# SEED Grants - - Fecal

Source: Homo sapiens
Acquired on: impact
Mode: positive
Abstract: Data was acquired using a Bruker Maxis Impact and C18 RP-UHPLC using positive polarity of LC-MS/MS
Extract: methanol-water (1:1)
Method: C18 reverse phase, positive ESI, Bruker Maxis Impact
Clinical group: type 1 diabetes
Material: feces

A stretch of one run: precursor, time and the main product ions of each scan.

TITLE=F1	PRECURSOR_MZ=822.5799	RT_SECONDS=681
ProductMz & abundance \\
226.9553 & 14 \\
438.2986 & 6 \\
467.3135 & 8 \\
496.8473 & 5 \\
525.3585 & 6 \\
554.3753 & 6 \\
667.4686 & 7 \\
685.4412 & 22 \\
686.4503 & 8 \\
820.3104 & 6 \\
820.5773 & 10 \\
820.9026 & 5 \\
822.5811 & 1000 \\
$$$$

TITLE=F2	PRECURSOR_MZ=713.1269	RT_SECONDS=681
ProductMz & abundance \\
226.9569 & 44 \\
265.9684 & 24 \\
401.2363 & 32 \\
667.4652 & 1000 \\
667.6655 & 25 \\
667.7988 & 889 \\
668.1343 & 499 \\
668.4684 & 265 \\
668.7982 & 138 \\
669.1382 & 37 \\
686.8110 & 84 \\
687.1450 & 154 \\
687.4823 & 124 \\
687.8138 & 44 \\
695.7245 & 29 \\
695.9839 & 25 \\
709.4933 & 72 \\
709.6117 & 46 \\
709.7474 & 90 \\
709.9984 & 122 \\
710.2417 & 81 \\
710.4948 & 84 \\
710.6041 & 36 \\
710.8217 & 450 \\
711.1556 & 626 \\
711.2932 & 23 \\
711.4906 & 349 \\
711.5911 & 59 \\
$$$$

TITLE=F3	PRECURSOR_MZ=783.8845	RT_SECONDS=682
ProductMz & abundance \\
124.0875 & 12 \\
158.9669 & 12 \\
187.0403 & 12 \\
226.9549 & 76 \\
265.9665 & 29 \\
362.9294 & 13 \\
667.4634 & 34 \\
667.7992 & 35 \\
668.1332 & 29 \\
668.4648 & 16 \\
754.5151 & 14 \\
754.7599 & 13 \\
764.1273 & 13 \\
764.2056 & 137 \\
764.5438 & 160 \\
764.8753 & 130 \\
765.0306 & 21 \\
765.1536 & 12 \\
765.2136 & 44 \\
765.2878 & 21 \\
765.5317 & 40 \\
765.7888 & 12 \\
780.5363 & 19 \\
780.7675 & 12 \\
780.8786 & 13 \\
781.5363 & 12 \\
781.6277 & 13 \\
783.8847 & 1000 \\
$$$$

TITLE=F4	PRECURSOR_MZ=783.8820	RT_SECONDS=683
ProductMz & abundance \\
124.0895 & 29 \\
158.9676 & 15 \\
187.0386 & 11 \\
226.9546 & 41 \\
243.9428 & 17 \\
265.9698 & 20 \\
311.9359 & 12 \\
438.2937 & 11 \\
667.4670 & 19 \\
667.7995 & 36 \\
668.1389 & 21 \\
668.8069 & 14 \\
758.8632 & 10 \\
764.2020 & 128 \\
764.5434 & 123 \\
764.8618 & 42 \\
765.2122 & 35 \\
765.2709 & 34 \\
765.5333 & 37 \\
765.7761 & 19 \\
780.2062 & 11 \\
780.5409 & 23 \\
781.0553 & 12 \\
781.4648 & 9 \\
781.5309 & 14 \\
781.6252 & 11 \\
781.6650 & 12 \\
783.8846 & 1000 \\
$$$$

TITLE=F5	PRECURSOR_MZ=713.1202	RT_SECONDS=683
ProductMz & abundance \\
226.9556 & 58 \\
403.2343 & 29 \\
667.4656 & 1000 \\
667.7972 & 931 \\
668.1321 & 600 \\
668.4675 & 256 \\
668.7993 & 130 \\
669.1255 & 36 \\
686.4725 & 39 \\
686.8069 & 184 \\
687.1479 & 263 \\
687.4834 & 256 \\
687.8198 & 102 \\
695.4769 & 52 \\
696.2305 & 27 \\
709.4951 & 87 \\
709.6019 & 33 \\
709.7490 & 169 \\
709.8271 & 28 \\
709.9959 & 167 \\
710.2547 & 94 \\
710.5022 & 60 \\
710.5990 & 58 \\
710.7534 & 67 \\
710.8161 & 512 \\
711.1519 & 624 \\
711.4871 & 518 \\
711.5819 & 66 \\
$$$$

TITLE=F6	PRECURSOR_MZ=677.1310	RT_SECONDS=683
ProductMz & abundance \\
117.0926 & 72 \\
129.9891 & 60 \\
157.1048 & 61 \\
158.9658 & 72 \\
175.1330 & 58 \\
226.9564 & 136 \\
265.9670 & 111 \\
313.1996 & 63 \\
331.2154 & 50 \\
337.1097 & 561 \\
338.1125 & 77 \\
365.1418 & 1000 \\
366.1442 & 202 \\
371.2418 & 52 \\
389.2566 & 170 \\
409.2697 & 72 \\
438.2971 & 91 \\
447.2982 & 221 \\
467.3175 & 80 \\
467.8217 & 61 \\
495.2727 & 78 \\
496.3416 & 87 \\
505.3405 & 176 \\
551.3346 & 70 \\
563.3808 & 98 \\
607.3990 & 73 \\
621.4235 & 190 \\
677.1303 & 802 \\
$$$$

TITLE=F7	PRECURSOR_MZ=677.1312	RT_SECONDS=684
ProductMz & abundance \\
90.9775 & 39 \\
117.0932 & 75 \\
129.9895 & 49 \\
157.1066 & 37 \\
158.9656 & 39 \\
226.9563 & 113 \\
265.9661 & 94 \\
313.2058 & 40 \\
331.2122 & 51 \\
337.1086 & 406 \\
338.1113 & 59 \\
365.1418 & 1000 \\
366.1442 & 193 \\
380.2568 & 65 \\
389.2559 & 67 \\
409.2717 & 98 \\
438.2937 & 66 \\
438.7918 & 47 \\
447.2968 & 97 \\
467.3125 & 57 \\
496.3363 & 59 \\
505.3412 & 61 \\
506.3417 & 33 \\
525.8578 & 38 \\
563.3762 & 61 \\
621.4238 & 58 \\
661.4556 & 53 \\
677.1315 & 625 \\
$$$$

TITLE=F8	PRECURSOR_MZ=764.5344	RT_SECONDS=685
ProductMz & abundance \\
101.0733 & 51 \\
158.9678 & 34 \\
216.9254 & 39 \\
218.9221 & 22 \\
226.9538 & 135 \\
227.9587 & 17 \\
362.9352 & 23 \\
409.2735 & 18 \\
409.7672 & 13 \\
420.8891 & 23 \\
430.9206 & 18 \\
438.2969 & 16 \\
667.4605 & 22 \\
667.8050 & 18 \\
743.7865 & 19 \\
760.9517 & 14 \\
761.2792 & 23 \\
761.5782 & 30 \\
762.5104 & 21 \\
762.6130 & 29 \\
762.8580 & 15 \\
763.0220 & 24 \\
764.5367 & 1000 \\
$$$$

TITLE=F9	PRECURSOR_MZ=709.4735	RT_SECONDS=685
ProductMz & abundance \\
226.9561 & 91 \\
365.1405 & 1000 \\
366.1426 & 228 \\
667.4658 & 737 \\
667.8002 & 609 \\
668.1317 & 356 \\
668.4662 & 178 \\
668.7912 & 40 \\
686.1387 & 177 \\
686.4737 & 131 \\
686.8102 & 506 \\
687.1451 & 511 \\
687.4786 & 488 \\
687.8130 & 244 \\
688.1440 & 63 \\
688.4812 & 45 \\
695.4761 & 56 \\
695.7335 & 48 \\
705.9312 & 38 \\
706.4874 & 253 \\
706.6194 & 50 \\
706.7415 & 251 \\
706.9895 & 243 \\
707.2410 & 154 \\
707.2982 & 35 \\
707.4966 & 391 \\
707.5973 & 34 \\
707.6619 & 47 \\
$$$$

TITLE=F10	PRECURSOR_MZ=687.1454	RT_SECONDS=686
ProductMz & abundance \\
226.9549 & 12 \\
667.0238 & 8 \\
667.4637 & 734 \\
667.5478 & 10 \\
667.6603 & 8 \\
667.7971 & 748 \\
668.0051 & 8 \\
668.1320 & 396 \\
668.4655 & 173 \\
668.8026 & 48 \\
669.1396 & 19 \\
679.4666 & 9 \\
683.6271 & 10 \\
684.4656 & 10 \\
684.7200 & 15 \\
684.9710 & 10 \\
685.2266 & 9 \\
685.4421 & 245 \\
687.1447 & 1000 \\
$$$$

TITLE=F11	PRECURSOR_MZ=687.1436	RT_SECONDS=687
ProductMz & abundance \\
226.9552 & 7 \\
438.2907 & 7 \\
496.3359 & 6 \\
667.3350 & 5 \\
667.4628 & 362 \\
667.7969 & 327 \\
668.1307 & 168 \\
668.4676 & 73 \\
668.7999 & 28 \\
684.4739 & 8 \\
684.6224 & 5 \\
684.7218 & 9 \\
684.9757 & 6 \\
685.2359 & 7 \\
685.4428 & 87 \\
687.1443 & 1000 \\
$$$$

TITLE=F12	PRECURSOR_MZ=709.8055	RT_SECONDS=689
ProductMz & abundance \\
158.9659 & 12 \\
226.9549 & 26 \\
265.9668 & 13 \\
365.1405 & 393 \\
366.1437 & 105 \\
667.4611 & 62 \\
667.7932 & 85 \\
668.1331 & 46 \\
668.4675 & 31 \\
686.1390 & 103 \\
686.4695 & 84 \\
686.8115 & 1000 \\
687.0341 & 14 \\
687.1456 & 990 \\
687.3683 & 13 \\
687.4795 & 680 \\
687.5938 & 15 \\
687.6515 & 11 \\
687.8136 & 310 \\
688.1486 & 113 \\
688.4811 & 39 \\
706.1577 & 12 \\
706.4858 & 63 \\
706.7335 & 124 \\
706.9943 & 108 \\
707.2386 & 63 \\
707.4981 & 160 \\
707.7325 & 13 \\
$$$$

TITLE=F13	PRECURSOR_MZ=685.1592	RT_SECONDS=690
ProductMz & abundance \\
380.2474 & 62 \\
389.2537 & 66 \\
409.2772 & 84 \\
438.2928 & 75 \\
447.2993 & 82 \\
505.3388 & 62 \\
563.3817 & 73 \\
667.4636 & 1000 \\
667.7974 & 761 \\
668.1365 & 291 \\
679.4681 & 82 \\
681.4868 & 58 \\
682.6188 & 391 \\
683.4177 & 101 \\
683.6235 & 173 \\
$$$$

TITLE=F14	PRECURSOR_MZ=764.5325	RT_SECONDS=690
ProductMz & abundance \\
90.9760 & 48 \\
158.9669 & 116 \\
186.1285 & 39 \\
216.9258 & 100 \\
218.9224 & 34 \\
226.9529 & 312 \\
352.9054 & 31 \\
687.1456 & 32 \\
727.4855 & 30 \\
728.5068 & 31 \\
751.7245 & 43 \\
754.3046 & 31 \\
760.7903 & 50 \\
761.2203 & 30 \\
761.5306 & 75 \\
761.6727 & 30 \\
761.7679 & 39 \\
762.0175 & 40 \\
762.6017 & 43 \\
764.5364 & 1000 \\
$$$$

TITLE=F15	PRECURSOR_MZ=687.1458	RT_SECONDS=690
ProductMz & abundance \\
667.4645 & 40 \\
667.7984 & 46 \\
668.1330 & 23 \\
668.4677 & 12 \\
684.7272 & 6 \\
685.4460 & 14 \\
687.1462 & 1000 \\
$$$$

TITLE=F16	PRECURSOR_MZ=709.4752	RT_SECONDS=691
ProductMz & abundance \\
226.9523 & 25 \\
265.9671 & 12 \\
365.1396 & 201 \\
366.1442 & 47 \\
667.4676 & 25 \\
667.7975 & 33 \\
668.1326 & 28 \\
686.1428 & 35 \\
686.4699 & 32 \\
686.8115 & 788 \\
687.1478 & 1000 \\
687.2986 & 17 \\
687.4809 & 687 \\
687.8152 & 323 \\
688.1473 & 118 \\
688.4866 & 41 \\
691.4622 & 12 \\
695.7370 & 11 \\
699.4716 & 10 \\
705.8363 & 11 \\
705.9305 & 12 \\
706.4907 & 61 \\
706.7374 & 63 \\
706.9912 & 67 \\
707.2363 & 34 \\
707.4975 & 111 \\
707.5821 & 10 \\
$$$$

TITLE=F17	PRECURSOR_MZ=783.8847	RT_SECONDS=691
ProductMz & abundance \\
90.9772 & 6 \\
158.9651 & 8 \\
187.0437 & 6 \\
226.9559 & 26 \\
265.9683 & 10 \\
362.9275 & 5 \\
380.2487 & 6 \\
409.2730 & 9 \\
438.2919 & 6 \\
445.2376 & 10 \\
496.3296 & 6 \\
525.3575 & 5 \\
686.8186 & 6 \\
764.1959 & 10 \\
764.5380 & 16 \\
764.8683 & 12 \\
765.0272 & 7 \\
765.1873 & 6 \\
765.2861 & 14 \\
765.5277 & 15 \\
765.7808 & 8 \\
766.0263 & 6 \\
780.2087 & 10 \\
780.5379 & 9 \\
781.5356 & 8 \\
781.6156 & 6 \\
783.8843 & 1000 \\
$$$$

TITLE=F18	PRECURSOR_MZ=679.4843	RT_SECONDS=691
ProductMz & abundance \\
117.0924 & 38 \\
158.9662 & 26 \\
226.9550 & 46 \\
337.1086 & 384 \\
338.1109 & 88 \\
351.2275 & 32 \\
365.1416 & 1000 \\
366.1445 & 241 \\
367.1467 & 26 \\
380.2524 & 31 \\
389.2593 & 25 \\
409.2738 & 66 \\
438.2941 & 50 \\
447.3034 & 51 \\
467.3146 & 76 \\
467.8147 & 27 \\
496.3384 & 36 \\
496.8344 & 21 \\
525.3629 & 31 \\
554.3788 & 27 \\
583.3934 & 22 \\
621.4210 & 23 \\
661.8000 & 22 \\
676.5303 & 22 \\
676.7980 & 254 \\
677.1297 & 445 \\
677.4658 & 233 \\
677.7991 & 95 \\
$$$$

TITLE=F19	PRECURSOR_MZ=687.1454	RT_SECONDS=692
ProductMz & abundance \\
667.4631 & 19 \\
667.7979 & 17 \\
668.1315 & 9 \\
685.4432 & 9 \\
687.1456 & 1000 \\
$$$$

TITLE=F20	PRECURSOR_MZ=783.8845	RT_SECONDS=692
ProductMz & abundance \\
158.9672 & 9 \\
226.9541 & 30 \\
243.9425 & 5 \\
265.9655 & 7 \\
438.7916 & 7 \\
467.3164 & 9 \\
525.3614 & 7 \\
554.3712 & 7 \\
686.8051 & 7 \\
737.5155 & 6 \\
764.2086 & 13 \\
764.5429 & 9 \\
764.8787 & 11 \\
765.0328 & 11 \\
765.2019 & 6 \\
765.2742 & 14 \\
765.5280 & 11 \\
765.7772 & 8 \\
779.8657 & 6 \\
780.2094 & 10 \\
780.3320 & 6 \\
780.5229 & 8 \\
780.8706 & 7 \\
781.2081 & 5 \\
781.6343 & 6 \\
782.0530 & 5 \\
782.2985 & 6 \\
783.8842 & 1000 \\
$$$$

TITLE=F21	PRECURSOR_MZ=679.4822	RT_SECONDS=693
ProductMz & abundance \\
117.0926 & 45 \\
158.9657 & 40 \\
226.9545 & 58 \\
337.1086 & 469 \\
338.1154 & 82 \\
351.2277 & 47 \\
365.1403 & 1000 \\
366.1440 & 262 \\
367.1471 & 35 \\
380.2526 & 59 \\
380.7549 & 36 \\
389.2513 & 38 \\
409.2733 & 66 \\
409.7754 & 43 \\
438.2901 & 69 \\
438.7995 & 48 \\
447.2947 & 66 \\
466.3108 & 33 \\
467.3167 & 78 \\
467.8168 & 49 \\
496.3409 & 39 \\
525.3550 & 47 \\
661.4619 & 41 \\
661.7945 & 34 \\
676.7964 & 219 \\
677.1313 & 319 \\
677.4627 & 258 \\
677.7982 & 94 \\
$$$$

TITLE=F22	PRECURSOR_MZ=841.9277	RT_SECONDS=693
ProductMz & abundance \\
158.9673 & 27 \\
226.9548 & 270 \\
227.9549 & 17 \\
228.9633 & 10 \\
265.9623 & 12 \\
294.9438 & 21 \\
362.9323 & 106 \\
430.9182 & 87 \\
498.9064 & 23 \\
566.8948 & 15 \\
686.8004 & 13 \\
687.1400 & 11 \\
783.8933 & 15 \\
822.2437 & 145 \\
822.5807 & 200 \\
822.9144 & 132 \\
823.2471 & 57 \\
823.5839 & 28 \\
823.7657 & 11 \\
823.8218 & 12 \\
823.9043 & 13 \\
824.0580 & 19 \\
824.3167 & 11 \\
824.5714 & 12 \\
839.5961 & 26 \\
839.6609 & 32 \\
840.0957 & 11 \\
841.9270 & 1000 \\
$$$$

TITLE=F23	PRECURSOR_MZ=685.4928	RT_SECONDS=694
ProductMz & abundance \\
380.2499 & 691 \\
389.2514 & 405 \\
409.2729 & 438 \\
409.7692 & 349 \\
438.2898 & 427 \\
447.2993 & 694 \\
467.3151 & 732 \\
496.3344 & 484 \\
554.3812 & 411 \\
563.3856 & 372 \\
621.4241 & 545 \\
667.4557 & 589 \\
667.7934 & 901 \\
668.1321 & 558 \\
679.4698 & 447 \\
682.5693 & 487 \\
682.6195 & 1000 \\
683.6165 & 395 \\
$$$$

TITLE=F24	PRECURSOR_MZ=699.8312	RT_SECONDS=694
ProductMz & abundance \\
117.0925 & 68 \\
158.9662 & 281 \\
175.1346 & 75 \\
226.9539 & 1000 \\
294.9446 & 64 \\
331.2155 & 56 \\
362.9276 & 162 \\
380.2547 & 63 \\
389.2561 & 143 \\
409.2702 & 79 \\
430.9147 & 55 \\
438.2947 & 101 \\
447.2967 & 147 \\
467.3138 & 80 \\
496.3430 & 72 \\
496.8372 & 66 \\
505.3407 & 130 \\
525.3558 & 63 \\
563.3788 & 156 \\
621.4201 & 146 \\
622.4236 & 65 \\
679.4705 & 176 \\
680.4731 & 90 \\
696.2342 & 127 \\
696.4759 & 178 \\
696.7274 & 67 \\
696.8080 & 110 \\
697.1503 & 70 \\
$$$$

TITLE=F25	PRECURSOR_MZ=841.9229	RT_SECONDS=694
ProductMz & abundance \\
158.9678 & 25 \\
226.9546 & 190 \\
227.9585 & 8 \\
265.9661 & 9 \\
294.9408 & 24 \\
362.9311 & 77 \\
363.9361 & 12 \\
430.9163 & 68 \\
498.9131 & 13 \\
525.8650 & 10 \\
583.3967 & 8 \\
686.8156 & 9 \\
687.1497 & 7 \\
706.6396 & 9 \\
783.8846 & 12 \\
784.2037 & 13 \\
822.2449 & 140 \\
822.5768 & 151 \\
822.9124 & 102 \\
823.2389 & 62 \\
823.5764 & 23 \\
823.8137 & 10 \\
823.9121 & 8 \\
824.0717 & 19 \\
824.5593 & 7 \\
839.5790 & 25 \\
839.6605 & 30 \\
841.9260 & 1000 \\
$$$$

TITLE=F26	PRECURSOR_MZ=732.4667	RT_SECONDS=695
ProductMz & abundance \\
90.9789 & 26 \\
158.9664 & 32 \\
226.9554 & 131 \\
265.9712 & 61 \\
686.8105 & 826 \\
687.1449 & 1000 \\
687.4049 & 25 \\
687.4789 & 516 \\
687.8113 & 382 \\
688.1445 & 115 \\
688.4822 & 35 \\
695.9813 & 28 \\
705.8224 & 24 \\
706.1431 & 56 \\
710.8210 & 26 \\
717.7432 & 37 \\
717.9854 & 24 \\
718.2414 & 22 \\
728.7483 & 32 \\
729.0019 & 30 \\
729.2515 & 33 \\
729.4929 & 61 \\
729.5939 & 25 \\
729.8332 & 22 \\
730.1653 & 324 \\
730.5005 & 420 \\
730.5955 & 27 \\
730.8339 & 304 \\
$$$$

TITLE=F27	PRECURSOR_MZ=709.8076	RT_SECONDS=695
ProductMz & abundance \\
365.1395 & 112 \\
366.1426 & 22 \\
686.4722 & 12 \\
686.8101 & 952 \\
686.8998 & 11 \\
687.1442 & 1000 \\
687.3038 & 10 \\
687.4783 & 702 \\
687.8124 & 345 \\
688.1462 & 128 \\
688.4814 & 45 \\
688.8130 & 14 \\
695.7368 & 11 \\
706.1512 & 16 \\
706.4890 & 38 \\
706.7388 & 27 \\
706.8227 & 15 \\
706.9847 & 25 \\
707.2347 & 19 \\
707.4978 & 48 \\
$$$$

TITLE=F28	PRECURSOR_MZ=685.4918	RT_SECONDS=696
ProductMz & abundance \\
380.2507 & 591 \\
409.2729 & 602 \\
438.2938 & 824 \\
447.2984 & 894 \\
467.3135 & 813 \\
467.8136 & 600 \\
496.3332 & 761 \\
563.3870 & 559 \\
621.4213 & 654 \\
667.4633 & 1000 \\
667.7990 & 675 \\
679.4650 & 843 \\
682.2144 & 581 \\
682.6154 & 964 \\
683.6186 & 668 \\
$$$$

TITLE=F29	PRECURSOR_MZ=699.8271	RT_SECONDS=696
ProductMz & abundance \\
117.0917 & 105 \\
158.9673 & 198 \\
175.1336 & 72 \\
226.9542 & 1000 \\
294.9446 & 70 \\
313.2042 & 78 \\
331.2139 & 67 \\
362.9313 & 135 \\
371.2461 & 68 \\
380.2468 & 67 \\
389.2504 & 124 \\
409.2701 & 198 \\
438.2939 & 121 \\
447.2987 & 194 \\
448.3027 & 71 \\
467.3136 & 123 \\
496.3335 & 142 \\
505.3394 & 139 \\
525.3534 & 65 \\
563.3800 & 144 \\
621.4247 & 193 \\
679.4667 & 274 \\
680.4700 & 106 \\
696.1442 & 86 \\
696.2334 & 73 \\
696.4780 & 299 \\
696.8108 & 187 \\
697.1431 & 81 \\
$$$$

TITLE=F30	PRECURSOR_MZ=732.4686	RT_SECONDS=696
ProductMz & abundance \\
158.9652 & 38 \\
226.9549 & 131 \\
265.9691 & 43 \\
421.2428 & 30 \\
686.6823 & 28 \\
686.8099 & 940 \\
687.0668 & 42 \\
687.1447 & 1000 \\
687.2653 & 29 \\
687.4779 & 627 \\
687.8114 & 302 \\
688.0167 & 23 \\
688.1490 & 144 \\
688.4849 & 36 \\
695.9811 & 26 \\
705.4891 & 33 \\
705.8207 & 37 \\
717.4894 & 28 \\
728.9893 & 26 \\
729.2554 & 28 \\
729.4884 & 45 \\
729.5937 & 41 \\
729.7579 & 23 \\
729.8313 & 40 \\
730.1672 & 376 \\
730.4989 & 408 \\
730.5922 & 28 \\
730.8333 & 337 \\
$$$$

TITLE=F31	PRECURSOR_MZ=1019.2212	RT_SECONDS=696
ProductMz & abundance \\
226.9527 & 23 \\
362.9330 & 8 \\
430.9171 & 15 \\
1019.2202 & 1000 \\
$$$$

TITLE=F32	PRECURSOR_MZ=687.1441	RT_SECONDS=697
ProductMz & abundance \\
686.1414 & 6 \\
686.4706 & 9 \\
686.8091 & 927 \\
687.1439 & 1000 \\
687.4786 & 667 \\
$$$$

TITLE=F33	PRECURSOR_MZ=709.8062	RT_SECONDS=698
ProductMz & abundance \\
365.1390 & 80 \\
366.1418 & 16 \\
686.4698 & 12 \\
686.8097 & 941 \\
686.9611 & 10 \\
687.1442 & 1000 \\
687.3417 & 11 \\
687.4781 & 683 \\
687.8120 & 338 \\
688.1473 & 133 \\
688.4833 & 35 \\
688.8137 & 11 \\
706.1570 & 31 \\
706.4902 & 44 \\
706.7349 & 27 \\
706.8248 & 22 \\
706.9859 & 21 \\
707.1555 & 14 \\
707.2416 & 16 \\
707.4943 & 38 \\
$$$$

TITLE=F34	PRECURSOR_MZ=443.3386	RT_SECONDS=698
ProductMz & abundance \\
129.9883 & 33 \\
179.0709 & 45 \\
259.0353 & 43 \\
315.0986 & 66 \\
333.1116 & 23 \\
389.1727 & 39 \\
441.3253 & 21 \\
443.3383 & 1000 \\
$$$$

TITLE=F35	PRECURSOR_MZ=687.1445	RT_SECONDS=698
ProductMz & abundance \\
686.4672 & 7 \\
686.8096 & 959 \\
687.1443 & 1000 \\
687.4789 & 680 \\
$$$$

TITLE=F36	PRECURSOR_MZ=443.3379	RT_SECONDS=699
ProductMz & abundance \\
129.9899 & 41 \\
179.0714 & 43 \\
259.0328 & 47 \\
315.1014 & 24 \\
333.1133 & 28 \\
337.1109 & 33 \\
389.1781 & 54 \\
441.3204 & 56 \\
443.3387 & 1000 \\
$$$$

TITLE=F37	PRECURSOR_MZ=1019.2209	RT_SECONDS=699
ProductMz & abundance \\
117.0953 & 7 \\
158.9673 & 11 \\
226.9534 & 28 \\
337.1077 & 11 \\
430.9162 & 9 \\
1019.2180 & 1000 \\
$$$$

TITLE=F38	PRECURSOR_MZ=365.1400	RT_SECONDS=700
ProductMz & abundance \\
90.9566 & 19 \\
90.9778 & 630 \\
91.9796 & 18 \\
158.9660 & 357 \\
226.9545 & 93 \\
243.1022 & 52 \\
363.2161 & 30 \\
365.1412 & 1000 \\
$$$$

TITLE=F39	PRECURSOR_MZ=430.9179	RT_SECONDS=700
ProductMz & abundance \\
90.9779 & 741 \\
158.9671 & 1000 \\
159.9686 & 33 \\
226.9547 & 550 \\
227.9589 & 52 \\
428.3425 & 36 \\
429.3224 & 182 \\
$$$$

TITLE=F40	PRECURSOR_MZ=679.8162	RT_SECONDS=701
ProductMz & abundance \\
117.0928 & 49 \\
226.9581 & 33 \\
313.2045 & 62 \\
337.1082 & 490 \\
338.1113 & 91 \\
342.2265 & 41 \\
351.2294 & 58 \\
365.1397 & 1000 \\
366.1427 & 241 \\
367.1482 & 37 \\
380.2512 & 78 \\
389.2549 & 58 \\
409.2726 & 117 \\
409.7732 & 68 \\
429.2834 & 44 \\
438.2955 & 151 \\
438.7939 & 48 \\
447.2971 & 95 \\
467.3138 & 128 \\
467.8154 & 53 \\
468.3131 & 37 \\
496.3383 & 118 \\
505.3404 & 47 \\
525.3565 & 58 \\
554.3788 & 57 \\
621.4213 & 33 \\
677.4661 & 45 \\
677.5990 & 32 \\
$$$$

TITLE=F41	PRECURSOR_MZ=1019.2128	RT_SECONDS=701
ProductMz & abundance \\
158.9669 & 18 \\
226.9552 & 26 \\
337.1096 & 9 \\
362.9250 & 10 \\
430.9222 & 14 \\
651.8691 & 8 \\
795.5392 & 9 \\
1019.2203 & 1000 \\
$$$$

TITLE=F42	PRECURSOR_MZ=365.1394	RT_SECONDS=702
ProductMz & abundance \\
90.9774 & 516 \\
105.0336 & 19 \\
158.9657 & 264 \\
161.0228 & 20 \\
226.9531 & 127 \\
243.1002 & 65 \\
365.1403 & 1000 \\
$$$$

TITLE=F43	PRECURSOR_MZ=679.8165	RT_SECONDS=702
ProductMz & abundance \\
117.0927 & 54 \\
157.1062 & 36 \\
175.1336 & 48 \\
226.9547 & 48 \\
331.2102 & 29 \\
337.1074 & 455 \\
338.1125 & 135 \\
365.1397 & 1000 \\
366.1424 & 254 \\
367.1434 & 32 \\
380.2531 & 104 \\
380.7570 & 29 \\
389.2542 & 88 \\
409.2711 & 108 \\
409.7758 & 68 \\
438.2923 & 95 \\
438.7965 & 69 \\
447.2978 & 91 \\
467.3144 & 98 \\
496.3350 & 60 \\
505.3414 & 44 \\
525.3561 & 58 \\
525.8516 & 30 \\
554.3796 & 38 \\
583.3958 & 36 \\
583.9033 & 37 \\
621.4237 & 34 \\
677.4561 & 29 \\
$$$$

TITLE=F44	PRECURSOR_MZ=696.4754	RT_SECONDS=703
ProductMz & abundance \\
117.0913 & 65 \\
175.1325 & 88 \\
186.1266 & 58 \\
216.9264 & 59 \\
226.9532 & 167 \\
233.1772 & 66 \\
313.2064 & 55 \\
331.2145 & 78 \\
380.2491 & 135 \\
389.2494 & 156 \\
409.2715 & 113 \\
409.7713 & 79 \\
438.2961 & 95 \\
438.7933 & 60 \\
447.2954 & 168 \\
467.3094 & 163 \\
467.8134 & 64 \\
496.3287 & 97 \\
505.3381 & 166 \\
506.3423 & 58 \\
525.3493 & 69 \\
563.3828 & 193 \\
564.3821 & 73 \\
621.4239 & 162 \\
622.4232 & 77 \\
679.4617 & 209 \\
680.4680 & 117 \\
696.4765 & 1000 \\
$$$$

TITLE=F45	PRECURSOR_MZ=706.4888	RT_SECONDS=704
ProductMz & abundance \\
158.9655 & 37 \\
226.9529 & 113 \\
362.9251 & 12 \\
365.1388 & 97 \\
366.1383 & 19 \\
686.8090 & 963 \\
686.9329 & 11 \\
687.0124 & 13 \\
687.1436 & 1000 \\
687.4778 & 531 \\
687.8102 & 258 \\
688.1484 & 85 \\
688.4808 & 24 \\
706.4896 & 413 \\
$$$$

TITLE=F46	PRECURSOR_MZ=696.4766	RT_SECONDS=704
ProductMz & abundance \\
117.0915 & 78 \\
158.9647 & 77 \\
175.1364 & 83 \\
186.1269 & 59 \\
226.9541 & 168 \\
233.1778 & 70 \\
313.2005 & 76 \\
331.2129 & 93 \\
351.2313 & 67 \\
380.2507 & 106 \\
389.2536 & 90 \\
409.2724 & 95 \\
438.2941 & 89 \\
447.2949 & 211 \\
467.3163 & 82 \\
467.8127 & 64 \\
496.3334 & 89 \\
496.8348 & 69 \\
505.3357 & 193 \\
525.3529 & 70 \\
563.3822 & 203 \\
621.4238 & 163 \\
629.4551 & 56 \\
679.4604 & 167 \\
680.4647 & 104 \\
693.5897 & 53 \\
694.9709 & 69 \\
696.4759 & 1000 \\
$$$$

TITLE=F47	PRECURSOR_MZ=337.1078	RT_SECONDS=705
ProductMz & abundance \\
335.1847 & 139 \\
337.1078 & 1000 \\
$$$$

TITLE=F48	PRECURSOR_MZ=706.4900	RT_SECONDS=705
ProductMz & abundance \\
90.9772 & 11 \\
158.9658 & 41 \\
226.9544 & 152 \\
227.9600 & 10 \\
362.9306 & 14 \\
365.1395 & 97 \\
366.1413 & 26 \\
686.6708 & 13 \\
686.8090 & 989 \\
687.1423 & 1000 \\
687.2595 & 11 \\
687.3227 & 12 \\
687.3820 & 16 \\
687.4781 & 603 \\
687.6757 & 10 \\
687.8118 & 236 \\
688.1442 & 63 \\
688.4791 & 16 \\
706.4915 & 957 \\
$$$$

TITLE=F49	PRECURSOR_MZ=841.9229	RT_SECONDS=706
ProductMz & abundance \\
158.9659 & 14 \\
226.9530 & 140 \\
227.9600 & 7 \\
294.9401 & 15 \\
362.9288 & 48 \\
363.9291 & 6 \\
409.2740 & 6 \\
430.9160 & 40 \\
431.9167 & 6 \\
498.9006 & 13 \\
525.3534 & 6 \\
554.3782 & 6 \\
566.8949 & 6 \\
583.4025 & 6 \\
583.9047 & 5 \\
686.8140 & 8 \\
687.1497 & 6 \\
783.8857 & 8 \\
784.2146 & 5 \\
822.2426 & 41 \\
822.5769 & 34 \\
822.9099 & 20 \\
823.2447 & 11 \\
823.5692 & 9 \\
824.0644 & 7 \\
839.5756 & 20 \\
839.6696 & 13 \\
841.9235 & 1000 \\
$$$$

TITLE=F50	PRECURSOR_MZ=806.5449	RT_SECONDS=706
ProductMz & abundance \\
129.9885 & 38 \\
158.9664 & 68 \\
226.9531 & 290 \\
243.9468 & 21 \\
265.9643 & 148 \\
362.9301 & 36 \\
401.9416 & 36 \\
430.9174 & 52 \\
686.8172 & 25 \\
783.5493 & 743 \\
783.7020 & 25 \\
783.8826 & 1000 \\
783.9968 & 24 \\
784.2142 & 742 \\
784.5512 & 357 \\
784.8822 & 144 \\
785.2166 & 70 \\
787.0375 & 25 \\
790.5408 & 45 \\
790.7835 & 29 \\
802.5441 & 22 \\
802.8936 & 127 \\
803.0532 & 26 \\
803.2319 & 151 \\
803.5693 & 113 \\
803.7394 & 27 \\
803.8903 & 56 \\
804.2230 & 24 \\
$$$$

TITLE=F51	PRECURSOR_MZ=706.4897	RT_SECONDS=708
ProductMz & abundance \\
158.9656 & 24 \\
226.9527 & 66 \\
362.9315 & 6 \\
365.1385 & 67 \\
366.1419 & 13 \\
409.2655 & 6 \\
686.8085 & 266 \\
686.9731 & 5 \\
687.1435 & 274 \\
687.3783 & 6 \\
687.4773 & 155 \\
687.8144 & 66 \\
688.1454 & 20 \\
688.4785 & 7 \\
706.4903 & 1000 \\
$$$$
